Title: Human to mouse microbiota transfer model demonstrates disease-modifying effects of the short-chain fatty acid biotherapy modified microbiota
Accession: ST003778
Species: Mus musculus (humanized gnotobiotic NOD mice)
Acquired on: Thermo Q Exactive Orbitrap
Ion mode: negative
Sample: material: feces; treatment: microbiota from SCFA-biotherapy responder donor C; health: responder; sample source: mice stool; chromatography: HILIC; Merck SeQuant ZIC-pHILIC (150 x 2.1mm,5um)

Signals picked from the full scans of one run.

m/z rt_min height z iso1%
253.108 7.95 1.4e6 - -
165.083 7.95 1.2e6 - -
283.155 7.95 6.2e5 - -
206.085 7.95 4.3e5 - -
332.122 7.96 1.5e6 - -
262.085 7.96 1.2e6 - -
236.093 7.96 1.0e6 - -
326.124 7.96 7.1e5 - -
397.171 7.96 5.4e5 - -
351.156 7.96 5.1e5 - -
277.217 7.96 4.8e5 - -
121.058 7.96 4.7e5 - -
246.042 7.96 4.2e5 - -
453.100 7.96 3.9e5 - -
377.134 7.96 3.9e5 - -
315.071 7.96 3.8e5 - -
248.056 7.96 3.6e5 - -
188.056 7.96 3.4e5 - -
271.060 7.96 3.1e5 - -
227.076 7.98 1.4e6 - -
299.071 7.98 1.4e6 - -
328.085 7.98 9.2e5 - -
321.040 7.98 7.9e5 - -
285.059 7.98 7.2e5 - -
269.114 7.98 7.1e5 - -
365.083 7.98 7.1e5 - -
358.198 7.98 5.3e5 - -
435.176 7.98 5.3e5 - -
384.129 7.98 5.1e5 - -
365.196 7.98 4.8e5 - -
201.022 7.98 4.5e5 - -
117.019 7.98 4.1e5 - -
255.099 7.98 4.0e5 - -
163.040 7.98 4.0e5 - -
348.108 7.98 3.7e5 - -
155.071 7.98 3.5e5 - -
291.049 7.98 3.5e5 - -
301.056 7.99 1.9e6 - -
190.027 7.99 1.2e6 - -
554.139 7.99 9.1e5 - -
415.178 7.99 4.5e5 - -
299.092 7.99 4.3e5 - -
327.107 7.99 3.0e5 - -
280.094 8.01 7.4e5 - -
267.099 8.01 4.2e5 - -
332.062 8.01 4.0e5 - -
303.109 8.01 3.6e5 - -
301.039 8.01 3.0e5 - -
237.040 8.02 1.5e6 - -
414.086 8.02 8.0e5 - -
266.089 8.02 6.4e5 - -
317.085 8.02 6.1e5 - -
403.123 8.02 4.4e5 - -
123.032 8.02 3.4e5 - -
189.546 8.02 3.3e5 - -
190.033 8.04 2.1e6 - -
311.076 8.04 1.3e6 - -
221.012 8.04 9.6e5 - -
193.017 8.04 8.2e5 - -
350.124 8.04 4.6e5 - -
633.792 8.04 3.7e5 - -
353.135 8.04 3.4e5 - -
274.129 8.04 3.4e5 - -
473.362 8.04 2.6e5 - -
272.076 8.05 3.0e6 - -
298.069 8.05 1.8e6 2 46
610.235 8.05 1.3e6 - -
131.037 8.05 9.9e5 - -
238.035 8.05 9.1e5 - -
283.264 8.05 7.9e5 - -
403.090 8.05 7.2e5 - -
361.129 8.05 6.4e5 - -
182.037 8.05 6.0e5 - -
337.140 8.05 5.3e5 - -
412.124 8.05 3.7e5 - -
320.113 8.05 3.2e5 - -
164.035 8.05 2.8e5 - -
94.980 8.07 1.9e6 - -
379.096 8.07 1.2e6 - -
189.045 8.07 1.2e6 - -
216.060 8.07 1.2e6 1 26
288.156 8.07 8.8e5 - -
297.061 8.07 6.1e5 - -
247.028 8.07 5.7e5 - -
333.028 8.07 5.5e5 - -
116.050 8.07 5.1e5 - -
318.167 8.07 5.0e5 - -
637.306 8.07 4.1e5 - -
356.134 8.07 3.8e5 - -
349.002 8.07 3.8e5 - -
804.444 8.08 4.8e5 - -
373.111 8.08 4.7e5 - -
274.033 8.08 3.8e5 - -
223.072 8.08 3.7e5 - -
185.082 8.08 3.7e5 - -
172.040 8.10 7.2e5 - -
118.981 8.10 4.1e5 - -
210.044 8.10 3.8e5 - -
169.098 8.10 3.6e5 - -
279.087 8.10 3.6e5 - -
150.056 8.10 3.6e5 - -
376.103 8.10 3.4e5 - -
157.014 8.10 3.4e5 - -
357.082 8.10 3.1e5 - -
264.100 8.10 3.1e5 - -
198.041 8.10 3.0e5 - -
190.037 8.11 2.0e6 - -
190.079 8.11 1.7e6 - -
152.986 8.11 7.4e5 - -
326.088 8.11 7.1e5 - -
439.171 8.11 6.9e5 - -
263.022 8.11 5.5e5 - -
346.095 8.11 4.9e5 - -
116.934 8.11 4.3e5 - -
286.129 8.11 4.3e5 - -
226.108 8.11 4.1e5 - -
219.051 8.11 4.0e5 - -
177.067 8.11 3.7e5 - -
302.034 8.11 3.7e5 - -
85.029 8.11 3.6e5 - -
248.092 8.11 3.5e5 - -
226.062 8.11 2.8e5 - -
289.107 8.11 2.8e5 - -
256.094 8.11 2.7e5 - -
184.109 8.13 2.8e6 - -
185.057 8.13 2.8e6 - -
227.067 8.13 2.1e6 - -
139.003 8.13 1.3e6 - -
222.124 8.13 7.3e5 - -
267.135 8.13 6.9e5 - -
194.046 8.13 6.1e5 - -
171.066 8.13 4.9e5 - -
364.103 8.13 4.0e5 - -
284.126 8.13 3.8e5 - -
327.071 8.13 3.2e5 - -
314.087 8.13 3.0e5 - -
247.071 8.13 2.6e5 - -
206.012 8.14 2.3e6 - -
175.025 8.14 1.8e6 - -
210.088 8.14 1.8e6 - -
251.023 8.14 6.1e5 - -
154.981 8.14 5.7e5 - -
250.083 8.14 2.9e5 - -
255.088 8.16 2.6e6 - -
245.012 8.16 6.9e5 - -
311.105 8.16 5.1e5 - -
257.114 8.16 5.1e5 - -
259.130 8.16 2.8e5 - -
237.099 8.17 1.9e6 - -
211.097 8.17 5.9e5 - -
205.035 8.17 4.9e5 - -
109.029 8.17 3.5e5 - -
154.062 8.17 3.1e5 - -
209.082 8.17 2.9e5 - -
242.066 8.19 2.4e6 - -
217.119 8.19 2.0e6 - -
675.388 8.19 1.3e6 1 39
209.012 8.19 1.1e6 - -
114.068 8.19 6.6e5 - -
312.127 8.19 5.0e5 - -
359.096 8.19 4.9e5 - -
321.145 8.19 4.8e5 - -
375.155 8.19 4.2e5 - -
293.114 8.19 3.2e5 - -
139.051 8.19 3.2e5 - -
351.156 8.19 3.1e5 - -
457.368 8.19 3.0e5 - -
303.606 8.19 2.7e5 - -
112.985 8.19 2.6e5 - -
258.062 8.20 8.3e5 - -
162.023 8.20 5.8e5 - -
260.077 8.20 4.4e5 - -
101.061 8.20 3.0e5 - -
317.115 8.20 2.6e5 - -
164.071 8.20 2.6e5 - -
334.137 8.22 1.4e6 - -
247.061 8.22 5.5e5 - -
278.115 8.22 3.7e5 - -
333.154 8.22 3.1e5 - -
397.112 8.22 3.1e5 - -
218.013 8.22 3.1e5 - -
118.030 8.22 2.7e5 - -
114.056 8.23 1.7e6 - -
273.098 8.23 1.6e6 - -
285.056 8.23 8.9e5 - -
157.069 8.23 6.7e5 - -
152.071 8.23 6.5e5 - -
339.071 8.23 4.5e5 - -
300.072 8.23 4.4e5 - -
301.165 8.23 3.2e5 - -
217.091 8.25 8.9e5 - -
269.624 8.25 4.8e5 - -
267.018 8.25 4.5e5 - -
282.062 8.25 3.9e5 - -
186.077 8.26 2.6e6 - -
211.028 8.26 7.9e5 - -
253.083 8.26 2.7e5 - -
278.034 8.26 2.5e5 - -
176.075 8.28 2.6e6 1 13
145.014 8.28 2.0e6 - -
